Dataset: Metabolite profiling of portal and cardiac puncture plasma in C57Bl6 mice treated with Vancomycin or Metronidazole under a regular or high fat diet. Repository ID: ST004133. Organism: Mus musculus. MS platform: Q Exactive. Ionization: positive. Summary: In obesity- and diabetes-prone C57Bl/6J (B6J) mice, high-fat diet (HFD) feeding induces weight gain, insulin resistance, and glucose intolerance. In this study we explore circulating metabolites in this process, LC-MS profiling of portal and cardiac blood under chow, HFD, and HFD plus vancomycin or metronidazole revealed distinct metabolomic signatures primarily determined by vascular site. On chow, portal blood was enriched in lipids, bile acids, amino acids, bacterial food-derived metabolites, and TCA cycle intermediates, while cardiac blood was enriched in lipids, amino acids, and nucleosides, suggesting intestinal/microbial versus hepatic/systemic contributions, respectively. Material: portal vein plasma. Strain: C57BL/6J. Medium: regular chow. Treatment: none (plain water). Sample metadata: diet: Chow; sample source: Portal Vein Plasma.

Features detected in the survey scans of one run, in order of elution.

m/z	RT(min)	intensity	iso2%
144.981	3.03	2.0e5	-
355.260	3.04	6.6e5	-
179.127	3.04	5.2e5	-
373.271	3.04	1.0e6	4
76.271	3.04	5.7e5	-
203.076	3.04	3.8e5	-
91.021	3.04	2.9e5	-
133.049	3.05	4.1e5	-
404.261	3.08	5.9e5	-
86.096	3.08	5.7e5	-
246.078	3.09	4.6e5	-
131.117	3.09	1.3e6	-
230.137	3.09	7.5e5	-
130.085	3.09	4.5e5	-
160.132	3.09	4.1e5	-
208.096	3.09	2.7e5	-
97.039	3.09	2.4e5	-
448.048	3.09	2.1e5	-
347.121	3.10	7.8e5	-
715.057	3.10	4.1e5	-
128.045	3.10	3.6e5	-
115.038	3.10	2.2e5	-
74.096	3.14	7.4e5	-
111.055	3.14	3.1e5	-
130.049	3.14	7.0e5	-
287.214	3.15	8.2e5	-
269.184	3.15	2.9e6	-
76.384	3.15	2.4e5	-
244.153	3.15	2.2e5	-
144.065	3.16	2.8e5	18
252.104	3.16	1.9e5	-
251.101	3.18	1.4e6	-
131.117	3.18	1.3e6	-
178.052	3.18	3.3e5	-
171.050	3.18	2.1e5	-
194.047	3.18	1.8e6	5
130.049	3.18	9.5e5	-
212.163	3.18	6.6e5	-
86.096	3.21	5.0e5	-
76.272	3.21	7.5e5	-
331.268	3.21	5.8e5	-
708.445	3.21	5.3e5	-
668.453	3.21	5.0e5	-
76.384	3.21	2.6e5	-
732.523	3.21	2.4e5	-
689.472	3.23	3.4e5	-
291.168	3.24	2.8e6	2
146.080	3.24	8.7e5	-
223.152	3.24	8.6e5	-
731.521	3.24	6.2e5	-
76.384	3.24	2.7e5	-
74.351	3.29	2.6e5	-
74.350	3.31	3.5e5	-
74.350	3.31	2.1e5	-
76.272	3.32	5.2e5	-
614.176	3.34	9.0e5	-
657.198	3.34	5.1e5	-
648.160	3.34	2.2e5	-
653.152	3.34	7.2e5	-
686.171	3.34	4.2e5	-
632.166	3.35	2.4e6	12
611.245	3.35	4.0e5	-
700.132	3.35	6.2e5	30
684.137	3.35	6.2e5	-
74.351	3.35	4.4e5	-
665.164	3.35	4.0e5	-
619.158	3.35	3.2e5	12
652.148	3.35	1.8e6	-
144.981	3.36	3.2e5	-
111.020	3.36	2.6e5	-
649.168	3.36	2.4e5	-
667.179	3.36	7.1e5	-
686.135	3.37	2.3e5	-
199.143	3.37	8.9e5	-
654.126	3.38	4.1e5	41
125.089	3.38	2.4e5	-
673.176	3.39	3.2e5	-
631.157	3.39	5.1e5	-
774.213	3.40	7.2e5	13
685.168	3.40	1.0e6	-
654.147	3.40	4.6e5	-
687.166	3.40	3.9e5	-
651.138	3.40	2.7e5	-
668.142	3.41	1.9e6	27
674.128	3.43	2.2e5	36
667.135	3.43	1.8e6	-
697.204	3.43	3.6e5	-
669.130	3.44	4.2e5	-
165.111	3.44	6.5e5	-
114.091	3.45	3.1e5	-
74.060	3.45	2.3e5	-
666.126	3.46	4.2e5	-
299.977	3.49	2.2e5	-
223.987	3.49	3.4e5	-
650.131	3.49	2.2e5	-
208.063	3.50	5.9e5	6
703.134	3.50	2.9e5	-
131.056	3.54	2.8e5	-
114.054	3.55	2.4e5	-
239.138	3.55	2.5e5	-
132.065	3.55	2.0e5	-
281.194	3.57	2.9e5	-
144.981	3.58	2.4e5	-
211.188	3.58	9.5e5	-
156.039	3.59	2.4e5	-
116.045	3.60	2.9e6	-
188.065	3.61	7.9e5	-
181.032	3.63	7.3e5	-
100.075	3.63	5.0e5	-
121.067	3.63	4.8e5	-
124.058	3.63	1.3e6	-
231.071	3.64	1.3e6	-
131.056	3.64	3.1e5	-
160.054	3.64	5.2e5	-
157.071	3.64	2.1e5	-
199.045	3.66	2.5e5	-
123.049	3.66	2.1e5	-
135.101	3.66	2.9e5	-
129.065	3.67	1.2e6	-
270.168	3.67	2.0e5	-
256.029	3.67	9.0e5	-
242.030	3.67	8.7e5	-
241.038	3.67	6.6e5	-
285.091	3.67	5.8e5	11
226.142	3.71	1.3e6	-
310.145	3.71	2.1e5	-
129.065	3.71	1.6e6	-
115.049	3.72	6.3e5	-
147.075	3.72	1.8e6	-
162.021	3.72	1.2e6	-
222.024	3.72	1.2e6	-
247.091	3.72	1.1e6	-
251.076	3.72	9.0e5	-
216.122	3.72	8.7e5	-
137.045	3.72	7.1e5	-
218.101	3.72	5.4e5	-
218.137	3.72	3.7e5	-
529.356	3.72	2.6e5	-
224.039	3.72	1.8e6	10
210.113	3.72	7.6e5	-
88.021	3.72	3.8e5	-
158.080	3.72	3.0e5	-
130.031	3.72	2.9e5	-
275.104	3.72	2.8e5	-
414.118	3.72	2.0e5	-
208.097	3.74	2.5e5	-
130.049	3.74	2.2e6	-
129.065	3.74	1.7e6	-
185.127	3.74	6.4e5	-
193.087	3.74	5.0e5	-
209.116	3.74	2.3e5	-
123.050	3.75	3.3e5	-
313.089	3.76	5.2e5	-
238.142	3.76	2.7e5	-
314.085	3.76	1.0e6	-
240.158	3.76	2.3e5	-
162.075	3.78	3.9e5	-
200.091	3.78	3.3e5	-
129.065	3.80	1.3e6	-
123.059	3.80	2.5e5	-
209.137	3.80	1.2e6	-
190.070	3.80	9.7e5	-
90.054	3.80	2.1e5	-
330.152	3.80	2.0e5	-
250.986	3.81	3.2e5	-
132.065	3.82	3.8e5	-
303.124	3.83	3.1e5	-
172.059	3.84	6.0e5	-
241.091	3.84	2.7e5	-
302.121	3.85	2.1e6	-
86.096	3.86	3.1e5	-
230.101	3.87	9.3e5	-
133.085	3.87	3.1e5	-
168.122	3.89	7.4e5	-
89.059	3.91	2.7e5	-
152.099	3.91	2.4e5	-
369.349	3.93	2.4e5	-
86.059	3.94	3.2e5	-
250.086	3.97	3.9e5	-
498.285	3.97	4.5e5	-
252.157	3.97	2.0e5	-
480.275	3.99	4.1e5	-
717.054	3.99	5.6e5	-
340.044	4.01	1.0e6	-
336.050	4.01	6.5e5	-
711.063	4.02	1.1e6	-
446.051	4.02	8.2e5	-
709.066	4.02	5.9e5	-
285.045	4.02	4.3e5	-
284.204	4.02	3.9e5	-
283.048	4.02	3.0e5	-
287.042	4.02	2.7e5	-
120.044	4.02	2.3e5	-
713.060	4.02	1.3e6	81
338.047	4.02	1.2e6	-
267.178	4.02	8.0e5	-
444.053	4.02	7.2e5	-
448.048	4.02	5.3e5	-
121.039	4.02	5.1e5	-
499.054	4.02	4.9e5	-
